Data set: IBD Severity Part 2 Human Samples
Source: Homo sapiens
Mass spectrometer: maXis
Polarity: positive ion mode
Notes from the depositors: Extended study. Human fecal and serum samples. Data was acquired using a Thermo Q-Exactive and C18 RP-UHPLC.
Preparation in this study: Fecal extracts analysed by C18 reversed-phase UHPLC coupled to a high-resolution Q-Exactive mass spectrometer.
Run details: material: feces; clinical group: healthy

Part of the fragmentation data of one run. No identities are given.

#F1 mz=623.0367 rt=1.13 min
data = {289.948: 6, 292.925: 5, 331.953: 6, 351.959: 9, 393.972: 14, 413.978: 12, 415.971: 11, 455.987: 14, 457.984: 7, 475.993: 19, 477.988: 25, 478.982: 6, 540.006: 90, 541.009: 8, 558.019: 29, 623.031: 100}

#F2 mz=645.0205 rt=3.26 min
data = {643.350: 100}

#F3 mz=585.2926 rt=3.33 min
data = {404.132: 5, 429.992: 5, 525.281: 15, 583.291: 100, 585.290: 18}

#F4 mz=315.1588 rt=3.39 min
data = {131.069: 9, 132.084: 9, 161.065: 11, 196.084: 18, 213.003: 8, 214.919: 9, 218.098: 13, 233.070: 35, 240.116: 14, 249.059: 12, 251.083: 36, 277.096: 41, 293.147: 37, 315.154: 100}

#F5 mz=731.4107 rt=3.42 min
data = {622.025: 1, 644.026: 1, 731.405: 100}

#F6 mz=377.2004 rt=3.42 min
data = {120.079: 27, 217.141: 23, 249.073: 22, 375.193: 25, 375.689: 25, 377.198: 100}

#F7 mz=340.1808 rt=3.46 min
data = {89.060: 10, 146.031: 15, 193.069: 5, 279.107: 6, 281.128: 7, 292.978: 5, 315.663: 10, 316.155: 8, 325.163: 7, 337.677: 21, 338.177: 8, 338.672: 7, 340.177: 100}

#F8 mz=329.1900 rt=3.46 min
data = {87.046: 36, 89.059: 38, 90.062: 22, 133.085: 100, 244.914: 21, 249.092: 25, 253.085: 22, 256.907: 23, 267.104: 20, 277.083: 46, 295.094: 27, 317.132: 24}

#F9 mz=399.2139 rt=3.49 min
data = {294.990: 5, 302.987: 5, 311.152: 5, 396.200: 10, 396.700: 32, 397.202: 10, 399.209: 100}

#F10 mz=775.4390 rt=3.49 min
data = {157.083: 4, 447.529: 1, 644.001: 2, 775.430: 100}

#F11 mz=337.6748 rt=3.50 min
data = {147.047: 48, 164.069: 94, 210.089: 51, 218.096: 75, 233.071: 76, 240.027: 56, 252.871: 53, 276.892: 100, 277.093: 57, 293.140: 85, 312.911: 59, 315.155: 66, 337.671: 64}

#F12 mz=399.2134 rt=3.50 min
data = {223.136: 9, 309.378: 9, 311.144: 9, 317.047: 9, 352.140: 10, 374.189: 10, 396.196: 15, 396.697: 14, 397.043: 10, 399.208: 100}

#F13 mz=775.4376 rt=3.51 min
data = {80.946: 3, 117.090: 4, 157.082: 4, 644.017: 3, 775.429: 100}

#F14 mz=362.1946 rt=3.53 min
data = {133.084: 2, 177.110: 2, 233.069: 3, 237.079: 3, 249.114: 4, 251.085: 3, 301.033: 2, 320.908: 2, 337.669: 3, 358.972: 2, 359.190: 2, 359.682: 9, 360.184: 6, 362.191: 100}

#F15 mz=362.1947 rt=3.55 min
data = {89.060: 4, 133.083: 3, 177.113: 2, 180.100: 3, 186.914: 2, 266.029: 2, 277.094: 4, 338.914: 3, 359.182: 3, 359.685: 13, 360.191: 5, 360.687: 2, 362.190: 100}

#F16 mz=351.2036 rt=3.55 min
data = {89.060: 84, 133.085: 100, 177.113: 34, 180.102: 19, 224.971: 14, 239.063: 16, 241.051: 15, 295.155: 14, 333.174: 15, 349.193: 17}

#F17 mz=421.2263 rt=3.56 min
data = {84.042: 2, 233.078: 3, 349.185: 3, 358.659: 2, 379.898: 2, 404.183: 2, 418.210: 14, 418.714: 13, 419.205: 3, 421.222: 100}

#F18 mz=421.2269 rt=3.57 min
data = {70.063: 6, 121.034: 6, 124.077: 7, 218.944: 7, 220.935: 10, 243.172: 6, 331.215: 9, 342.166: 6, 343.129: 6, 369.935: 6, 377.142: 8, 396.715: 8, 418.216: 15, 418.720: 6, 421.221: 100}

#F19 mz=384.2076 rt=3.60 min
data = {89.060: 2, 133.086: 1, 207.055: 1, 217.071: 1, 218.098: 2, 273.013: 1, 313.199: 1, 345.032: 1, 359.675: 1, 381.186: 1, 381.697: 4, 382.193: 1, 382.704: 1, 384.204: 100}

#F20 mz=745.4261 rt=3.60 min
data = {745.419: 100}

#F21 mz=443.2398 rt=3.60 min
data = {89.059: 2, 384.712: 1, 387.208: 1, 440.228: 12, 440.729: 14, 441.231: 1, 443.235: 100}

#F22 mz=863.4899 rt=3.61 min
data = {813.191: 4, 863.482: 100}

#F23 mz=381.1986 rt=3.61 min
data = {89.058: 10, 133.086: 3, 177.111: 7, 233.066: 4, 257.712: 4, 262.124: 8, 263.085: 3, 277.099: 6, 280.094: 3, 284.138: 4, 290.019: 3, 313.210: 4, 321.121: 6, 335.143: 3, 359.182: 11, 359.686: 6, 364.163: 3, 381.196: 100}

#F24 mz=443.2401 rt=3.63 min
data = {189.081: 4, 340.114: 4, 361.227: 4, 375.075: 4, 437.232: 4, 440.224: 13, 440.727: 8, 443.235: 100}

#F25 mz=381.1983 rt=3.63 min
data = {89.059: 14, 133.084: 18, 166.087: 15, 237.278: 13, 251.080: 16, 262.123: 16, 277.086: 14, 317.078: 14, 337.110: 13, 358.874: 12, 359.180: 33, 365.144: 16, 381.197: 100}

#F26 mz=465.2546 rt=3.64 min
data = {440.222: 15, 446.335: 23, 462.243: 100, 462.742: 58, 463.136: 19, 463.234: 40}

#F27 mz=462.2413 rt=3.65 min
data = {133.085: 7, 259.101: 5, 309.191: 5, 332.864: 6, 356.899: 5, 379.067: 5, 392.193: 5, 420.113: 5, 446.326: 6, 460.163: 5, 460.201: 8, 462.241: 100}

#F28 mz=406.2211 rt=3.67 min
data = {89.059: 2, 111.040: 1, 133.086: 1, 144.083: 1, 177.112: 2, 189.043: 1, 240.112: 1, 267.075: 1, 269.702: 1, 315.659: 1, 337.202: 1, 381.699: 1, 403.214: 3, 403.709: 4, 404.212: 2, 406.217: 100}

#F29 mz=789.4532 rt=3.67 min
data = {89.057: 1, 789.446: 100}

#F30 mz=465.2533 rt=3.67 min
data = {234.014: 2, 262.925: 3, 384.964: 2, 440.227: 3, 462.239: 18, 462.747: 6, 463.239: 4, 465.248: 100}

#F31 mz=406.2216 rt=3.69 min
data = {218.097: 2, 231.076: 2, 287.916: 2, 315.976: 2, 403.207: 6, 403.716: 3, 404.195: 2, 406.217: 100}

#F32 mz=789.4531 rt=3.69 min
data = {452.159: 4, 557.645: 4, 622.038: 4, 789.446: 100}

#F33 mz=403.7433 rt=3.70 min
data = {177.108: 80, 361.145: 100}

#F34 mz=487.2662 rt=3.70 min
data = {89.062: 1, 340.133: 1, 405.279: 1, 462.264: 1, 481.259: 2, 484.254: 13, 484.753: 8, 485.263: 3, 487.262: 100}

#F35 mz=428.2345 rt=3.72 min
data = {89.057: 1, 133.083: 1, 142.938: 1, 144.076: 2, 161.059: 1, 174.070: 1, 177.112: 1, 180.102: 1, 272.087: 1, 399.689: 1, 406.050: 1, 417.267: 1, 425.222: 4, 425.273: 1, 425.725: 5, 426.224: 1, 426.725: 1, 428.230: 100}

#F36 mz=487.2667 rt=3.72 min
data = {133.085: 2, 372.427: 2, 484.254: 10, 484.754: 5, 485.255: 3, 485.758: 3, 487.262: 100}

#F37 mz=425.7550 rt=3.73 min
data = {89.060: 74, 133.086: 34, 144.077: 100, 194.968: 28, 196.090: 24, 218.101: 29, 235.076: 32, 240.115: 51, 331.214: 45, 356.124: 24, 360.047: 24, 403.213: 48, 419.082: 26}

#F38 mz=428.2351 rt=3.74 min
data = {81.033: 1, 89.060: 2, 133.087: 3, 166.088: 2, 177.110: 2, 281.137: 1, 335.078: 1, 336.722: 1, 343.139: 1, 400.138: 1, 403.220: 1, 409.183: 1, 410.170: 1, 425.223: 5, 425.724: 5, 426.229: 2, 426.684: 1, 428.230: 100}

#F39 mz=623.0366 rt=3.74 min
data = {269.940: 4, 290.928: 4, 331.955: 6, 351.961: 7, 393.968: 9, 413.976: 11, 415.979: 8, 455.990: 13, 457.978: 5, 475.996: 11, 477.989: 29, 540.007: 76, 541.006: 6, 558.013: 25, 623.032: 100}

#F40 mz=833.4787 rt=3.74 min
data = {463.039: 4, 622.030: 4, 833.475: 100}
